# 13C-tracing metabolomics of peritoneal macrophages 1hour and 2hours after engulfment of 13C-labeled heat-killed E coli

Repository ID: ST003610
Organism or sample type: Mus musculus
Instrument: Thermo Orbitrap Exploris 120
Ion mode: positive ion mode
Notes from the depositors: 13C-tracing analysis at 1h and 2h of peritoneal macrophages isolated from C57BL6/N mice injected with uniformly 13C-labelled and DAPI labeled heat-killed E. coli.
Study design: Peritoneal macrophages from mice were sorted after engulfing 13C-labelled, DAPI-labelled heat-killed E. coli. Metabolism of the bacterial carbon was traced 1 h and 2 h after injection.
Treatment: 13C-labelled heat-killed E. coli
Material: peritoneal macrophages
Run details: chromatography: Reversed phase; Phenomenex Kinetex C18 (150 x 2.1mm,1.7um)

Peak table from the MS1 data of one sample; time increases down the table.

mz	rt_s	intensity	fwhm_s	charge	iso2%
789.548	224	1.2e5	3	-	-
200.972	224	1.2e6	3	-	-
734.570	224	8.6e5	4	-	-
786.602	224	7.6e5	5	1	30
187.981	224	6.1e5	3	-	-
315.929	224	5.6e5	2	-	-
300.278	224	4.5e5	1	-	-
813.685	224	4.2e5	4	1	-
546.353	224	3.4e5	4	-	-
190.489	224	2.7e5	3	-	-
716.523	224	2.3e5	4	-	-
796.622	224	1.9e5	4	-	-
359.877	224	1.6e5	1	-	-
770.607	224	1.5e5	3	1	-
381.330	224	1.4e5	4	-	-
161.970	224	1.1e6	3	-	-
114.558	224	1.0e6	2	-	-
224.988	224	9.8e5	2	-	-
108.518	224	8.8e5	3	-	-
354.932	224	8.7e5	3	1	-
94.547	224	8.0e5	2	-	-
123.040	224	7.8e5	2	-	-
69.994	224	7.1e5	1	-	-
182.962	224	6.9e5	2	-	-
784.585	224	6.6e5	5	1	-
169.046	224	6.5e5	2	-	-
760.586	224	6.2e5	5	1	-
83.038	224	5.7e5	2	-	-
83.536	224	5.7e5	2	-	-
132.032	224	5.6e5	3	-	-
190.978	224	5.0e5	3	-	-
163.965	224	4.4e5	3	-	-
422.735	224	3.9e5	2	2	-
343.924	224	3.6e5	2	-	-
221.994	224	3.2e5	3	-	-
176.952	224	3.0e5	5	-	-
93.503	224	3.0e5	3	-	-
133.975	224	2.7e5	2	-	-
298.966	224	2.6e5	2	-	-
744.591	224	2.2e5	4	-	-
317.925	224	2.1e5	2	-	-
152.036	224	2.1e5	1	-	-
83.039	224	2.0e5	1	-	-
153.044	224	1.9e5	2	-	-
435.237	224	1.9e5	2	-	-
286.906	224	1.8e5	2	-	-
147.952	224	1.4e5	3	-	-
145.954	224	1.2e6	2	-	-
332.916	224	1.0e6	2	-	-
482.361	224	8.0e5	3	1	-
211.011	224	7.7e5	2	-	-
334.912	224	7.5e5	2	-	-
435.306	224	5.7e5	2	-	-
183.010	224	5.2e5	2	-	-
284.911	224	4.6e5	3	-	-
92.006	224	4.2e5	3	-	-
152.047	224	4.0e5	3	-	-
142.984	224	3.9e5	2	-	-
145.981	224	3.5e5	3	-	-
324.883	224	3.1e5	1	-	-
157.988	224	2.9e5	5	-	-
215.983	224	2.9e5	4	-	-
314.943	224	2.5e5	1	-	-
421.278	224	2.5e5	1	-	-
100.957	224	2.4e5	2	-	-
160.984	224	2.4e5	5	-	-
133.030	224	2.3e5	3	-	-
144.989	224	2.3e5	2	-	-
128.019	224	2.2e5	2	-	-
336.908	224	2.1e5	1	-	-
383.789	224	2.1e5	2	-	-
331.916	224	2.1e5	2	-	-
308.275	224	1.9e5	1	-	-
304.921	224	1.4e5	2	-	-
181.014	225	1.2e6	3	-	-
91.009	225	1.1e6	2	-	-
174.957	225	1.1e6	2	-	-
92.503	225	1.0e6	3	-	-
100.011	225	9.1e5	3	-	-
291.890	225	7.3e5	2	-	-
293.885	225	5.9e5	2	-	-
309.900	225	3.7e5	2	-	-
735.574	225	3.7e5	5	-	-
70.991	225	3.4e5	3	-	-
273.917	225	3.1e5	1	-	-
79.997	225	3.0e5	4	-	-
153.033	225	2.9e5	1	-	-
102.553	225	2.7e5	3	-	-
74.531	225	2.6e5	3	-	-
303.165	225	2.4e5	2	-	-
210.013	225	2.2e5	4	-	-
404.743	225	2.1e5	2	-	-
411.770	225	1.9e5	2	-	-
424.778	225	1.9e5	2	-	-
144.957	225	1.8e5	2	-	-
202.996	225	1.7e5	3	-	-
124.964	225	1.6e5	2	-	-
177.981	225	1.5e5	4	-	-
255.939	225	1.5e5	1	-	-
179.991	225	1.5e5	3	-	-
292.913	225	1.3e5	2	-	-
185.997	225	1.1e6	2	-	-
185.983	225	9.0e5	3	-	-
187.984	225	7.2e5	2	-	-
320.168	225	6.1e5	2	2	-
91.028	225	5.3e5	3	-	-
472.246	225	4.7e5	4	2	-
282.651	225	4.6e5	2	-	-
98.961	225	4.6e5	2	-	-
343.787	225	4.5e5	5	-	-
133.032	225	4.3e5	3	-	-
401.761	225	3.9e5	3	-	-
182.022	225	3.8e5	3	-	-
102.533	225	3.5e5	2	-	-
213.010	225	3.3e5	1	-	-
398.762	225	3.1e5	2	-	-
92.005	225	3.1e5	3	-	-
261.465	225	2.9e5	4	-	-
290.157	225	2.9e5	3	-	-
407.756	225	2.8e5	4	-	-
176.954	225	2.4e5	2	-	-
249.957	225	2.2e5	2	-	-
310.670	225	2.2e5	2	-	-
169.984	225	2.1e5	2	-	-
283.649	225	1.9e5	2	-	-
116.972	225	1.9e5	2	-	-
443.248	225	1.8e5	2	-	-
187.994	225	1.8e5	1	-	-
412.778	225	1.5e5	2	-	-
331.675	225	1.1e6	3	-	-
178.991	225	9.3e5	7	-	-
330.916	225	8.7e5	2	-	-
78.999	225	7.5e5	3	-	-
508.376	225	7.3e5	4	1	-
140.962	225	6.8e5	2	-	-
143.997	225	6.2e5	2	-	-
153.993	225	5.3e5	2	-	-
104.031	225	5.1e5	3	-	-
91.006	225	4.5e5	3	-	-
102.509	225	4.5e5	4	-	-
134.530	225	4.5e5	3	-	-
121.023	225	4.4e5	4	-	-
420.764	225	4.1e5	4	-	-
321.165	225	3.9e5	2	-	-
724.528	225	3.7e5	5	1	-
208.015	225	3.5e5	2	-	-
435.807	225	3.4e5	2	-	-
131.035	225	3.4e5	2	-	-
139.018	225	3.3e5	3	-	-
291.885	225	3.3e5	2	-	-
332.911	225	2.9e5	2	-	-
320.887	225	2.8e5	3	-	-
130.035	225	2.7e5	1	-	-
291.155	225	2.6e5	2	-	-
307.900	225	2.3e5	4	-	-
720.591	225	2.2e5	5	-	-
120.536	225	2.2e5	5	-	-
286.892	225	2.0e5	1	-	-
311.162	225	1.1e6	3	2	-
289.889	225	9.6e5	3	-	-
184.485	225	8.8e5	3	-	-
271.916	225	7.8e5	3	-	-
281.663	225	5.0e5	3	-	-
332.673	225	5.0e5	2	2	-
434.735	225	4.8e5	3	-	-
79.018	225	3.8e5	2	-	-
123.049	225	3.6e5	3	-	-
186.989	225	3.1e5	2	-	-
312.943	225	2.9e5	4	-	-
371.264	225	2.8e5	3	-	-
361.125	225	2.7e5	3	-	-
398.340	225	2.6e5	4	2	-
448.751	225	2.4e5	4	-	-
119.957	225	2.2e5	4	-	-
273.665	225	2.1e5	2	-	-
290.668	225	1.3e5	1	-	-
491.759	225	1.2e5	3	-	-
101.012	226	7.0e5	2	-	-
69.994	226	6.5e5	2	-	-
434.306	226	5.6e5	3	-	-
70.013	226	5.4e5	2	-	-
406.748	226	5.1e5	3	2	-
82.022	226	5.0e5	3	-	-
473.243	226	2.7e5	3	-	-
118.017	226	2.5e5	3	-	-
88.004	226	2.3e5	3	-	-
425.749	226	2.1e5	3	-	-
114.518	226	2.1e5	4	-	-
446.735	226	1.9e5	2	-	-
174.999	226	1.9e5	1	-	-
196.494	226	1.8e5	2	-	-
208.039	226	1.4e5	2	-	-
90.007	226	1.0e6	22	-	-
330.675	226	9.6e5	3	-	-
471.246	226	6.5e5	3	-	-
183.986	226	6.4e5	9	-	-
312.160	226	5.5e5	2	-	-
131.022	226	5.3e5	4	-	-
302.176	226	5.1e5	2	-	-
120.526	226	4.8e5	3	-	-
131.023	226	4.7e5	2	-	-
181.995	226	4.4e5	2	-	-
432.764	226	3.8e5	4	2	-
332.177	226	3.8e5	2	-	-
101.010	226	3.7e5	2	-	-
96.515	226	3.4e5	6	-	-
129.536	226	3.4e5	6	-	-
419.756	226	3.3e5	3	-	-
150.996	226	3.3e5	5	-	-
154.486	226	3.1e5	2	-	-
191.001	226	3.1e5	2	-	-
97.969	226	2.7e5	5	-	-
197.037	226	2.5e5	9	-	-
352.793	226	2.1e5	3	-	-
131.055	226	1.6e5	3	-	-
214.004	226	1.3e5	2	-	-
108.023	226	1.2e6	4	-	-
138.995	226	1.1e6	5	-	-
399.764	226	9.8e5	3	2	-
84.081	226	8.7e5	3	-	-
139.963	226	8.0e5	8	-	-
119.514	226	5.6e5	4	-	-
289.157	226	4.1e5	2	2	-
360.125	226	3.3e5	2	-	-
463.259	226	3.1e5	3	-	-
812.544	226	3.0e5	6	1	-
129.524	226	2.4e5	2	-	-
282.164	226	2.4e5	3	-	-
309.164	226	2.3e5	4	-	-
271.894	226	2.2e5	1	-	-
131.521	226	2.1e5	1	-	-
840.575	226	1.9e5	5	-	-
193.006	226	1.8e5	4	-	-
887.565	226	1.7e5	1	-	-
627.535	226	1.6e5	5	-	-
341.924	226	1.5e5	4	-	-
108.524	226	1.2e5	3	-	-
343.286	227	9.3e5	5	-	-
105.016	227	7.7e5	4	-	-
131.035	227	5.8e5	2	-	-
433.735	227	5.6e5	2	2	-
196.017	227	5.5e5	9	-	-
224.012	227	4.9e5	7	-	-
175.492	227	4.4e5	3	-	-
281.651	227	4.1e5	4	-	-
125.964	227	3.9e5	5	-	-
166.991	227	3.9e5	3	-	-
289.649	227	3.0e5	3	-	-
285.894	227	3.0e5	4	-	-
133.975	227	2.7e5	6	-	-
168.999	227	2.4e5	6	-	-
313.929	227	2.2e5	3	-	-
107.518	227	2.2e5	2	-	-
122.964	227	2.1e5	6	-	-
213.946	227	2.1e5	2	-	-
166.983	227	1.8e5	6	-	-
322.883	227	1.8e5	2	-	-
385.724	227	1.7e5	1	-	-
96.961	227	1.5e5	2	-	-
193.999	227	1.4e5	2	-	-
109.524	227	8.1e5	9	-	-
154.475	227	4.2e5	4	-	-
421.735	227	4.0e5	4	2	-
101.012	227	3.3e5	2	-	-
142.959	227	3.1e5	9	-	-
471.747	227	2.9e5	4	-	-
203.022	227	2.8e5	3	-	-
166.954	227	2.7e5	3	-	-
389.727	227	2.6e5	4	-	-
155.975	227	2.6e5	5	-	-
155.987	227	2.4e5	10	-	-
434.807	227	2.3e5	3	-	-
189.489	227	2.3e5	2	-	-
442.248	227	2.1e5	4	2	-
127.972	227	2.1e5	4	-	-
352.291	227	2.0e5	5	-	-
153.959	227	1.9e5	4	-	-
193.504	227	1.8e5	3	-	-
117.026	227	1.8e5	5	-	-
326.937	227	1.8e5	2	-	-
96.011	227	1.7e5	3	-	-
149.988	227	5.4e5	5	-	-
181.996	227	4.5e5	1	-	-
526.378	227	3.5e5	4	-	-
196.994	227	2.6e5	5	-	-
447.751	227	2.0e5	3	-	-
445.735	227	1.9e5	2	-	-
164.994	227	1.6e5	2	-	-
155.991	227	6.2e5	11	-	-
125.530	227	5.3e5	5	-	-
788.544	227	4.2e5	7	1	-
142.967	227	3.6e5	4	-	-
117.024	227	3.2e5	3	-	-
415.261	227	2.6e5	4	-	-
318.887	228	5.0e5	21	-	-
131.930	228	3.6e5	9	-	-
200.000	228	3.1e5	11	-	-
98.016	228	3.0e5	3	-	-
277.860	228	1.4e5	2	-	-
283.263	228	9.7e4	2	-	-
119.029	228	3.8e5	1	-	-
237.020	228	1.9e5	2	-	-
213.983	228	4.5e5	5	-	-
481.982	228	2.9e5	4	-	-
133.033	228	2.6e5	4	-	-
346.009	228	8.2e5	4	-	-
137.038	228	5.5e5	3	-	-
174.953	229	1.1e6	10	-	-
90.005	229	5.4e5	22	-	-
181.996	229	2.8e5	4	-	-
486.961	229	2.0e5	4	-	-
133.927	229	1.6e5	2	-	-
89.011	229	2.1e5	11	-	-
131.035	229	6.6e5	3	-	-
110.016	229	3.6e5	2	-	-
201.976	230	4.1e5	2	-	-
280.915	230	3.4e5	4	-	-
199.975	230	2.9e5	2	-	-
107.020	230	2.7e5	9	-	-
111.969	230	1.1e6	22	-	-
259.894	230	4.2e5	4	-	-
762.129	230	2.8e5	2	-	-
203.971	230	2.0e5	2	-	-
170.961	230	1.9e5	8	-	-
241.884	230	7.5e5	4	-	-
906.395	230	2.9e5	5	-	-
252.973	230	2.6e5	3	-	-
176.013	230	2.2e5	8	-	-
761.843	230	2.0e5	3	-	-
154.994	230	2.0e5	4	-	-
888.648	230	1.7e5	3	-	-
906.487	230	3.2e5	2	-	-
131.035	231	4.0e5	2	-	-
139.041	231	2.4e5	8	-	-
199.029	231	1.9e5	12	-	-
155.975	231	1.3e5	1	-	-
98.016	231	1.9e5	4	-	-
831.116	231	1.9e5	2	-	-
104.030	231	1.9e5	6	-	-
173.030	231	1.9e5	6	-	-
183.982	231	1.8e5	8	-	-
181.988	231	1.2e5	10	-	-
119.029	231	3.1e5	6	-	-
139.018	231	1.6e5	4	-	-
191.001	232	1.6e5	7	-	-
160.984	232	1.4e5	8	-	-
285.894	232	3.0e5	2	-	-
131.035	232	2.9e5	1	-	-
143.981	232	1.6e5	3	-	-
127.972	232	1.3e5	8	-	-
208.021	232	1.2e5	3	-	-
173.959	233	1.1e5	3	-	-
168.484	233	2.4e5	7	-	-
425.215	233	2.0e5	27	-	-
247.943	233	1.8e5	5	-	-
96.011	233	1.5e5	3	-	-
330.916	233	1.2e5	5	-	-
117.025	233	1.2e5	9	-	-
172.006	233	3.6e5	24	-	-
131.035	233	2.7e5	3	-	-
138.480	233	2.2e5	15	-	-
343.212	233	1.6e5	3	-	-
97.969	233	1.6e5	6	-	-
163.984	233	1.2e5	7	-	-
289.889	233	1.1e5	6	-	-
145.035	233	1.1e5	11	-	-
133.927	233	1.0e5	2	-	-
320.884	233	1.1e5	2	-	-
96.961	234	1.7e5	6	-	-
359.819	234	1.3e5	3	-	-
133.033	234	1.1e5	2	-	-
166.954	234	9.0e4	5	-	-
98.016	234	1.7e5	3	-	-
175.492	234	1.0e5	7	-	-
160.971	234	8.3e4	4	-	-
132.035	234	2.8e5	3	-	-
91.009	234	1.6e5	6	-	-
101.012	234	1.5e5	2	-	-
94.547	234	1.4e5	8	-	-
306.892	234	1.3e5	11	-	-
153.139	234	1.3e5	7	-	-
154.986	234	1.3e5	2	-	-
221.994	234	1.1e5	2	-	-
119.515	234	1.1e5	8	-	-
369.352	235	1.4e5	7	-	-
173.959	235	8.9e4	3	-	-
181.014	235	9.9e4	3	-	-
138.980	235	1.0e5	3	-	-
145.954	235	9.1e4	9	-	-
119.029	236	2.3e5	4	-	-
114.022	236	9.8e4	7	-	-
139.018	236	1.2e5	7	-	-
175.012	236	1.2e5	7	-	-
660.630	236	1.2e5	9	-	-
74.096	236	9.7e4	4	-	-
284.911	236	8.2e4	4	-	-
200.991	237	1.4e5	5	-	-
661.060	237	1.2e5	2	-	-
172.991	237	1.1e5	3	-	-
250.972	237	8.1e4	2	-	-
